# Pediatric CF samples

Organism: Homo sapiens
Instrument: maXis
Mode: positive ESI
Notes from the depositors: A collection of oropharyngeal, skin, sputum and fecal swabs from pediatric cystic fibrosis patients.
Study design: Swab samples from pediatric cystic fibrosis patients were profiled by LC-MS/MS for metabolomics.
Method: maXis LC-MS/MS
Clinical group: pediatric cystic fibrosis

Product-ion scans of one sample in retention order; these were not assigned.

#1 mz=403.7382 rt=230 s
VS [over 60%]: 133.085 | S [25 to 60%]: 89.061 / 102.069 / 144.080 / 167.071 / 177.114 / 179.004 / 217.084 / 221.134 / 233.072 / 316.085 / 330.108 / 339.124 / 381.192 / 383.146 | M [5 to 25%]: 107.055 / 152.059 / 196.084 / 201.071 / 217.105 / 276.140 / 315.079

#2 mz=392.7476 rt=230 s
VS [over 60%]: 133.085 | S [25 to 60%]: 105.034 / 106.036 / 149.021 / 167.070 / 261.122 | M [5 to 25%]: 95.088 / 121.064 / 137.057 / 189.051 / 189.087 / 215.017 / 231.067 / 232.117 / 234.108 / 247.007 / 254.145 / 263.125 / 275.058 / 294.088 / 311.168 / 362.213

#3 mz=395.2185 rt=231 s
VS [over 60%]: 133.085 | S [25 to 60%]: 122.068 / 144.066 / 179.001 / 184.032 / 200.129 / 201.049 / 203.049 / 215.096 / 225.145 / 233.041 / 238.070 / 256.034 / 259.044 / 269.028 / 281.119 / 303.109 / 307.140 / 310.095 / 311.118 / 322.094 / 393.190

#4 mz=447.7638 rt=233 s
VS [over 60%]: 133.085 / 445.184 / 446.191 | S [25 to 60%]: 165.100 / 177.114 | M [5 to 25%]: 169.085 / 187.065 / 235.091 / 239.125 / 243.121 / 257.064 / 259.123 / 273.066 / 283.187 / 291.121 / 302.091 / 312.033 / 335.176 / 341.028 / 365.062 / 391.155 / 405.200

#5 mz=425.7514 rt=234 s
VS [over 60%]: 133.086 / 167.069 | S [25 to 60%]: 89.057 / 177.110 / 181.045 / 225.143 | M [5 to 25%]: 123.040 / 137.073 / 168.078 / 175.074 / 188.100 / 193.084 / 207.132 / 208.962 / 218.097 / 233.072 / 240.111 / 251.114 / 268.132 / 303.144 / 315.161 / 423.229

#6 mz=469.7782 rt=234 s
VS [over 60%]: 133.084 / 177.111 / 225.149 | S [25 to 60%]: 89.084 / 139.069 / 141.096 / 144.074 / 210.111 / 213.124 / 221.137 / 233.081 / 257.091 / 261.106 / 265.142 / 315.081 / 317.026 / 331.186 / 344.070 / 349.068 / 390.176 / 460.273 / 467.251

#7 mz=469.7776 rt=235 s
VS [over 60%]: 89.057 / 133.083 / 177.111 / 261.112 | S [25 to 60%]: 102.069 / 166.092 / 195.129 / 221.137 / 233.078 / 245.120 / 247.103 / 251.121 / 263.074 / 267.153 / 319.101 / 343.025 | M [5 to 25%]: 244.127 / 263.124 / 285.169 / 331.169 / 431.805 / 457.052

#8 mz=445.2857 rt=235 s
VS [over 60%]: 133.083 / 177.110 | S [25 to 60%]: 89.058 / 144.081 / 233.077 / 263.081 / 267.052 / 283.179 / 309.181 | M [5 to 25%]: 120.080 / 136.011 / 185.078 / 240.115 / 243.123 / 249.127 / 265.153 / 271.095 / 273.061 / 284.136 / 295.811 / 346.941 / 407.764

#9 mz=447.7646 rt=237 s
VS [over 60%]: 133.085 | S [25 to 60%]: 158.996 / 177.011 / 177.107 / 263.076 / 265.133 / 267.159 / 268.094 / 291.088 / 355.119 | M [5 to 25%]: 89.059 / 107.047 / 144.076 / 180.071 / 181.049 / 186.047 / 208.075 / 221.140 / 233.080 / 259.086 / 261.108 / 266.119

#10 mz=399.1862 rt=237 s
VS [over 60%]: 229.090 | S [25 to 60%]: 211.084 / 247.100 | M [5 to 25%]: 167.097 / 191.074 / 192.079 / 193.072 / 203.108 / 213.077 / 230.092 / 231.090 / 245.073 / 248.107 / 249.105 / 263.081 | W [up to 5%]: 212.084 / 381.173

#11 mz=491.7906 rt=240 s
VS [over 60%]: 133.085 / 177.110 | S [25 to 60%]: 89.061 / 221.135 | M [5 to 25%]: 166.088 / 188.107 / 199.093 / 205.132 / 210.114 / 239.144 / 251.126 / 283.177 / 284.169 / 307.117 / 309.125 / 309.168 / 311.150 / 337.110 / 375.189 / 413.012 / 437.236 / 483.773

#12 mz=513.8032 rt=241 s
VS [over 60%]: 89.060 / 133.086 / 177.110 | S [25 to 60%]: 149.058 / 166.087 / 181.050 / 210.116 / 221.138 / 233.076 / 258.090 / 337.107 | M [5 to 25%]: 173.072 / 185.080 / 188.107 / 221.058 / 233.117 / 259.093 / 283.174 / 354.229 / 511.286 / 512.167 / 512.242

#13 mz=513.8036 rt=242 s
VS [over 60%]: 133.085 / 177.113 / 233.080 | S [25 to 60%]: 89.057 / 105.033 / 166.088 | M [5 to 25%]: 90.064 / 131.067 / 134.086 / 144.073 / 179.117 / 195.123 / 221.141 / 232.129 / 265.164 / 283.172 / 303.129 / 305.135 / 307.187 / 327.216 / 505.287 / 512.252

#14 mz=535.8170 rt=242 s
VS [over 60%]: 133.085 / 221.139 / 233.076 / 325.197 | S [25 to 60%]: 89.057 / 177.111 / 181.050 / 309.193 / 323.149 / 324.099 / 325.120 / 325.158 / 327.202 / 337.106 / 505.796 / 527.819 | M [5 to 25%]: 265.159 / 283.176 / 324.187 / 365.132 / 429.677 / 432.148

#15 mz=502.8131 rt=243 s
VS [over 60%]: 295.048 / 313.058 | S [25 to 60%]: 233.077 / 267.053 / 285.063 | M [5 to 25%]: 133.086 / 177.112 / 197.017 / 215.020 / 249.043 / 290.039 / 293.134 / 295.147 / 295.183 / 296.057 / 299.041 / 314.063 / 501.208 | W [up to 5%]: 234.081 / 283.024 / 286.064 / 294.139

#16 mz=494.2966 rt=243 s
VS [over 60%]: 181.051 / 285.062 / 303.031 | S [25 to 60%]: 185.080 / 267.053 / 388.110 | M [5 to 25%]: 105.031 / 107.048 / 215.021 / 224.055 / 249.042 / 281.073 / 283.082 / 283.151 / 285.020 / 286.067 / 287.066 / 304.031 / 305.024 / 309.064 / 389.112 / 459.132

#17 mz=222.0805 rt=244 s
VS [over 60%]: 105.033 / 199.045 | S [25 to 60%]: 181.035 | M [5 to 25%]: 106.036 / 149.060 / 163.023 / 182.032 / 183.032 / 200.046 / 201.042 / 207.048 | W [up to 5%]: 137.044 / 173.018

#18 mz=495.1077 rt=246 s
VS [over 60%]: 215.022 / 267.052 / 285.064 | S [25 to 60%]: 179.000 / 197.012 / 249.043 / 303.031 | M [5 to 25%]: 105.033 / 145.023 / 149.058 / 153.054 / 160.992 / 181.045 / 216.027 / 233.032 / 250.045 / 268.057 / 285.018 / 286.066 | W [up to 5%]: 151.037 / 180.001 / 233.076

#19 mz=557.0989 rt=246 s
VS [over 60%]: 365.021 | S [25 to 60%]: 267.052 / 285.064 / 347.010 | M [5 to 25%]: 215.023 / 249.042 / 348.017 / 366.023 / 367.019 | W [up to 5%]: 268.057 / 301.053

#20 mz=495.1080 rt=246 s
VS [over 60%]: 215.022 / 285.063 | S [25 to 60%]: 179.000 / 197.012 / 249.041 / 267.054 | M [5 to 25%]: 151.039 / 160.991 / 163.029 / 181.048 / 216.024 / 223.077 / 233.032 / 237.089 / 261.127 / 268.056 / 279.136 / 285.020 / 286.072 / 297.148 / 303.032 / 305.026

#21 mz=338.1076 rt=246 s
VS [over 60%]: 215.022 | S [25 to 60%]: 105.034 / 179.002 / 197.012 | M [5 to 25%]: 106.036 / 149.058 / 160.991 / 161.994 / 163.024 / 180.004 / 181.037 / 184.002 / 198.014 / 199.043 / 216.026 / 219.015 / 225.063 / 233.036 / 249.043 / 267.051 / 268.058 / 285.066

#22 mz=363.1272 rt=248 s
VS [over 60%]: 105.034 | S [25 to 60%]: 106.037 / 163.075 / 164.077 / 186.057 / 215.024 / 223.028 / 225.086 / 233.076 / 258.086 / 267.057 / 279.136 / 285.063 / 353.107 / 361.199 / 363.127 | M [5 to 25%]: 145.016 / 195.016 / 215.059 / 225.056 / 249.044 / 335.102

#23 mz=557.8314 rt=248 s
VS [over 60%]: 365.021 | S [25 to 60%]: 133.087 / 177.111 | M [5 to 25%]: 89.060 / 144.077 / 166.090 / 210.114 / 233.076 / 239.147 / 261.125 / 283.176 / 285.064 / 309.196 / 337.103 / 347.009 / 347.186 / 349.008 / 349.166 / 366.024 / 367.016 / 515.154 / 533.176

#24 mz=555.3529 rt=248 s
VS [over 60%]: 365.023 | S [25 to 60%]: 133.087 / 347.010 | M [5 to 25%]: 134.100 / 141.084 / 177.112 / 182.053 / 210.113 / 221.140 / 233.079 / 239.143 / 265.162 / 267.061 / 282.099 / 283.180 / 285.065 / 337.102 / 347.164 / 348.160 / 366.026 / 367.024 / 499.202

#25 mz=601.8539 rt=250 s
VS [over 60%]: 133.087 / 166.090 / 177.112 / 365.136 | S [25 to 60%]: 89.060 / 175.097 / 188.111 / 199.124 / 221.138 / 293.077 / 309.181 / 391.212 / 407.062 / 599.381 | M [5 to 25%]: 233.064 / 283.182 / 284.172 / 366.135 / 371.185 / 393.160 / 411.181 / 411.685

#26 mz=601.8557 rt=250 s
VS [over 60%]: 133.085 | S [25 to 60%]: 177.112 | M [5 to 25%]: 89.059 / 144.078 / 161.116 / 166.089 / 178.119 / 188.102 / 221.136 / 265.165 / 283.173 / 309.191 / 327.197 / 365.142 / 407.052 / 551.312 / 593.336 | W [up to 5%]: 254.139 / 298.167 / 389.154 / 571.361 / 594.339

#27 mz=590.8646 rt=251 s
VS [over 60%]: 133.085 / 177.110 | S [25 to 60%]: 337.103 / 365.138 | M [5 to 25%]: 89.071 / 124.081 / 131.072 / 134.093 / 221.135 / 222.140 / 234.081 / 243.149 / 277.101 / 277.143 / 283.174 / 321.110 / 327.204 / 338.106 / 353.215 / 421.157 / 523.589 / 589.310

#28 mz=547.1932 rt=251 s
VS [over 60%]: 337.104 | S [25 to 60%]: 338.106 | M [5 to 25%]: 233.078

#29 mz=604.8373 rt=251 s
VS [over 60%]: 604.835 | S [25 to 60%]: 365.135 | M [5 to 25%]: 133.087 / 144.081 / 145.091 / 177.109 / 188.104 / 210.118 / 221.139 / 265.141 / 283.173 / 291.100 / 337.100 / 338.105 / 347.006 / 366.139 / 391.199 / 435.207 / 516.741 / 601.347 / 601.847 / 602.350

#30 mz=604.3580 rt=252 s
VS [over 60%]: 365.131 | S [25 to 60%]: 133.086 / 177.110 / 263.086 / 366.137 | M [5 to 25%]: 89.059 / 113.059 / 144.079 / 178.112 / 221.140 / 255.134 / 277.110 / 285.062 / 285.129 / 337.106 / 371.224 / 395.191 / 413.022 / 428.111 / 518.284 / 572.328 / 601.334
